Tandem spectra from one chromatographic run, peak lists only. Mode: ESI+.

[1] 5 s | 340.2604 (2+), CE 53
abundant (>50%): 100.1122, 210.1494, 276.7283, 340.2600 | less abundant (10-50%): 55.0545, 82.0653, 83.0856, 111.0441, 128.0709, 163.6443, 182.1544, 209.1653, 213.1785, 227.1758, 277.2299, 326.2802, 331.2547, 343.3072, 452.3602, 453.3564 | low abundance (<10%): 83.0494, 100.0759, 110.0601, 211.1530, 213.6802, 226.1917, 331.7563, 344.3102

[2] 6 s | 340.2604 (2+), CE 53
abundant (>50%): 100.1122, 210.1496, 276.7284, 340.2599 | less abundant (10-50%): 55.0545, 82.0653, 83.0856, 111.0442, 128.0707, 163.6442, 182.1544, 209.1653, 213.1786, 227.1758, 277.2299, 326.2800, 331.2545, 331.7566, 343.3071, 344.3103, 452.3607, 453.3571 | low abundance (<10%): 83.0493, 100.0759, 110.0603, 211.1528, 213.6805, 227.6778

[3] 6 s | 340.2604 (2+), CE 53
abundant (>50%): 100.1122, 210.1496, 276.7285, 340.2601 | less abundant (10-50%): 83.0857, 111.0443, 128.0709, 163.6442, 182.1546, 209.1654, 213.1786, 227.1759, 277.2300, 326.2811, 331.2545, 331.7567, 343.3073, 344.3105, 452.3602 | low abundance (<10%): 55.0546, 82.0653, 101.1155, 110.0604, 211.1530, 213.6805, 228.1596, 277.7319, 453.3578

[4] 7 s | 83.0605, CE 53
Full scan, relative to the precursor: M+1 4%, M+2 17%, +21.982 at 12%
abundant (>50%): 83.0606 | less abundant (10-50%): 56.0499 | low abundance (<10%): 51.4748, 55.0545, 73.4470, 78.5920, 80.4225, 81.1656

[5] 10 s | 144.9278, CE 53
abundant (>50%): 62.9293, 121.9664 | low abundance (<10%): 80.9396, 100.0759, 103.9557, 122.9700, 128.0709, 144.9279

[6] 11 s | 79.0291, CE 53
abundant (>50%): 63.9980 | less abundant (10-50%): 61.0109 | low abundance (<10%): 52.0185, 62.0187, 62.9902

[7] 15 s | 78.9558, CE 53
abundant (>50%): 63.9980 | less abundant (10-50%): 61.0109 | low abundance (<10%): 52.0186, 62.0187, 62.9902

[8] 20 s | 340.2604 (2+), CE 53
abundant (>50%): 100.1122, 210.1496, 276.7285, 340.2601 | less abundant (10-50%): 55.0546, 83.0857, 111.0442, 128.0709, 163.6443, 182.1545, 209.1654, 213.1785, 227.1759, 277.2300, 326.2814, 331.2549, 343.3074, 344.3107, 452.3601, 453.3553 | low abundance (<10%): 82.0653, 83.0493, 100.0759, 110.0602, 211.1527, 213.6797, 226.1923, 331.7567

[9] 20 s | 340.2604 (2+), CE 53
abundant (>50%): 100.1122, 210.1496, 276.7283, 340.2599 | less abundant (10-50%): 82.0653, 83.0857, 111.0442, 128.0708, 163.6444, 182.1544, 209.1655, 213.1786, 227.1759, 277.2301, 326.2802, 331.2545, 331.7561, 343.3073, 452.3599, 453.3580 | low abundance (<10%): 83.0493, 100.0758, 110.0602, 154.1228, 211.1526, 213.6800, 228.1596, 344.3099

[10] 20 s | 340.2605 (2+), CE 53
abundant (>50%): 100.1122, 210.1496, 276.7284, 340.2600 | less abundant (10-50%): 82.0652, 83.0857, 111.0442, 128.0709, 163.6441, 182.1545, 209.1654, 213.1786, 227.1758, 277.2299, 326.2805, 331.2548, 343.3071, 344.3108, 452.3606, 453.3565 | low abundance (<10%): 83.0493, 101.1154, 110.0602, 199.1812, 211.1527, 213.6802, 226.1919, 331.7567

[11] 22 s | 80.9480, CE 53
abundant (>50%): 54.0341, 65.9938 | less abundant (10-50%): 63.0066, 63.9979, 64.9973, 65.0012 | low abundance (<10%): 62.0142, 64.0144

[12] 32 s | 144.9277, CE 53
abundant (>50%): 62.9293, 121.9664 | low abundance (<10%): 100.0758, 103.9557, 122.9701, 128.0706, 144.9278

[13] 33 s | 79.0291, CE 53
abundant (>50%): 63.9980 | less abundant (10-50%): 61.0109 | low abundance (<10%): 52.0186, 62.0187, 62.9902

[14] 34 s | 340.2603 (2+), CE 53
abundant (>50%): 100.1122, 210.1495, 276.7284, 340.2599 | less abundant (10-50%): 55.0546, 82.0652, 83.0857, 110.0602, 111.0443, 128.0708, 163.6442, 182.1546, 209.1654, 213.1786, 227.1758, 277.2300, 326.2816, 331.2550, 343.3073, 452.3608, 453.3503 | low abundance (<10%): 83.0493, 100.0760, 211.1532, 213.6800, 277.7312, 331.7556, 344.3104

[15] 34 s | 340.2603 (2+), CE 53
abundant (>50%): 100.1122, 210.1496, 276.7282, 340.2599 | less abundant (10-50%): 82.0653, 83.0857, 111.0443, 128.0710, 163.6440, 182.1545, 209.1654, 213.1786, 227.1759, 277.2300, 326.2817, 331.2547, 343.3071, 344.3099, 452.3602, 453.3578 | low abundance (<10%): 55.0546, 83.0492, 101.1155, 110.0603, 211.1529, 213.6801, 227.6774, 331.7559

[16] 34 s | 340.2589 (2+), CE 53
abundant (>50%): 100.1122, 210.1494, 276.7283, 340.2598 | less abundant (10-50%): 55.0545, 82.0652, 83.0856, 111.0442, 128.0708, 163.6441, 182.1544, 209.1654, 213.1783, 213.6798, 227.1759, 277.2298, 326.2805, 331.2546, 331.7558, 343.3070, 344.3104, 452.3604, 453.3571 | low abundance (<10%): 100.0759, 110.0602, 117.1390, 154.1232, 211.1532

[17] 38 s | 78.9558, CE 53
abundant (>50%): 63.9980 | less abundant (10-50%): 61.0109 | low abundance (<10%): 52.0185, 62.0187, 62.9902

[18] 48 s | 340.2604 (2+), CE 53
abundant (>50%): 100.1122, 210.1497, 276.7284, 340.2600 | less abundant (10-50%): 55.0546, 82.0653, 83.0857, 110.0602, 111.0443, 128.0708, 163.6441, 182.1546, 209.1656, 213.1788, 227.1760, 277.2302, 326.2807, 331.2550, 343.3073, 452.3607 | low abundance (<10%): 83.0494, 100.0758, 117.1389, 213.6800, 226.1919, 331.7568, 344.3102, 453.3522

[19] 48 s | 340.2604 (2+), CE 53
abundant (>50%): 100.1122, 210.1495, 276.7282, 340.2598, 343.3073 | less abundant (10-50%): 82.0653, 83.0856, 111.0442, 128.0708, 163.6442, 182.1544, 209.1655, 213.1785, 213.6799, 227.1758, 277.2297, 326.2805, 331.2546, 331.7567, 344.3109, 452.3600, 453.3560 | low abundance (<10%): 100.0757, 101.1155, 110.0602, 211.1529, 227.6776, 277.7311

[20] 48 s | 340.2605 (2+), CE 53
abundant (>50%): 100.1122, 210.1495, 276.7283, 340.2599 | less abundant (10-50%): 82.0652, 83.0857, 111.0443, 128.0708, 163.6441, 182.1545, 209.1654, 213.1784, 227.1757, 277.2297, 326.2806, 331.2545, 331.7567, 343.3073, 344.3097, 452.3600, 453.3577 | low abundance (<10%): 55.0546, 100.0758, 101.1156, 110.0602, 211.1531, 213.6802, 227.6781

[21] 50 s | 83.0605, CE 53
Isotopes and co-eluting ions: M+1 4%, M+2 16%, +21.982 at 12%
abundant (>50%): 83.0605 | less abundant (10-50%): 56.0498 | low abundance (<10%): 57.4930, 61.7280

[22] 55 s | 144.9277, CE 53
abundant (>50%): 62.9293, 121.9663 | low abundance (<10%): 100.0759, 103.9556, 122.9700, 128.0709, 144.9277

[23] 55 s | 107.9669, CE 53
abundant (>50%): 62.9819 | less abundant (10-50%): 67.0543

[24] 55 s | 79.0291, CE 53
abundant (>50%): 63.9980 | less abundant (10-50%): 61.0109 | low abundance (<10%): 52.0185, 62.0187, 62.9902

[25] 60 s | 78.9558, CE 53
abundant (>50%): 63.9980 | less abundant (10-50%): 61.0109 | low abundance (<10%): 52.0185, 62.0187, 62.9902

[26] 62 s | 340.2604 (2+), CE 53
abundant (>50%): 100.1122, 210.1494, 276.7284, 340.2599 | less abundant (10-50%): 55.0545, 82.0652, 83.0857, 111.0442, 163.6441, 182.1545, 209.1654, 213.1786, 227.1760, 277.2299, 326.2802, 331.2545, 343.3073, 452.3603 | low abundance (<10%): 83.0493, 100.0760, 110.0604, 128.0709, 213.6803, 226.1920, 228.1599, 331.7560, 344.3101, 453.3537

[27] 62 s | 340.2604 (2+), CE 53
abundant (>50%): 100.1122, 210.1497, 276.7284, 340.2599 | less abundant (10-50%): 82.0653, 83.0857, 110.0602, 111.0443, 128.0708, 163.6443, 182.1545, 209.1655, 213.1786, 227.1759, 277.2298, 326.2803, 331.2544, 343.3075, 452.3605 | low abundance (<10%): 55.0545, 83.0493, 100.0758, 211.1531, 228.1594, 277.7319, 331.7563, 344.3105, 453.3576

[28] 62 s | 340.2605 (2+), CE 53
abundant (>50%): 100.1122, 210.1496, 276.7283, 340.2599 | less abundant (10-50%): 82.0653, 83.0857, 111.0443, 128.0708, 163.6443, 182.1546, 209.1654, 213.1786, 227.1760, 277.2299, 326.2814, 331.2546, 343.3073, 344.3108, 452.3600, 453.3596 | low abundance (<10%): 55.0546, 101.1155, 110.0601, 211.1526, 213.6802, 227.6770, 228.1594, 331.7561

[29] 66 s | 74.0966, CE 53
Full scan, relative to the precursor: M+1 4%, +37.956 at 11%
abundant (>50%): 58.0290, 74.0966 | less abundant (10-50%): 56.0498 | low abundance (<10%): 58.0652

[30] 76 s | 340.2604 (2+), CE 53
abundant (>50%): 100.1122, 210.1496, 276.7282, 340.2599 | less abundant (10-50%): 82.0652, 83.0857, 110.0602, 111.0442, 128.0709, 163.6442, 182.1545, 209.1654, 213.1786, 227.1757, 277.2299, 326.2805, 331.2546, 343.3073, 344.3106, 452.3599, 453.3503 | low abundance (<10%): 55.0546, 83.0493, 100.0758, 199.1811, 211.1528, 213.6798, 331.7573

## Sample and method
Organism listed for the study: Mus musculus
MS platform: Thermo Q Exactive Orbitrap
Preparation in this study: Stool homogenized in 50% acetonitrile, extracted with cold methanol containing labelled internal standards; 10 uL injected on HILIC (ZIC-pHILIC) LC-MS, Q Exactive Orbitrap, full scan with polarity switching, 85-1275 m/z; IDEOM processing.
This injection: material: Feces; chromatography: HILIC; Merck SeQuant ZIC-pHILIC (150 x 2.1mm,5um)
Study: Human to mouse microbiota transfer model demonstrates disease-modifying effects of the short-chain fatty acid biotherapy modified microbiota
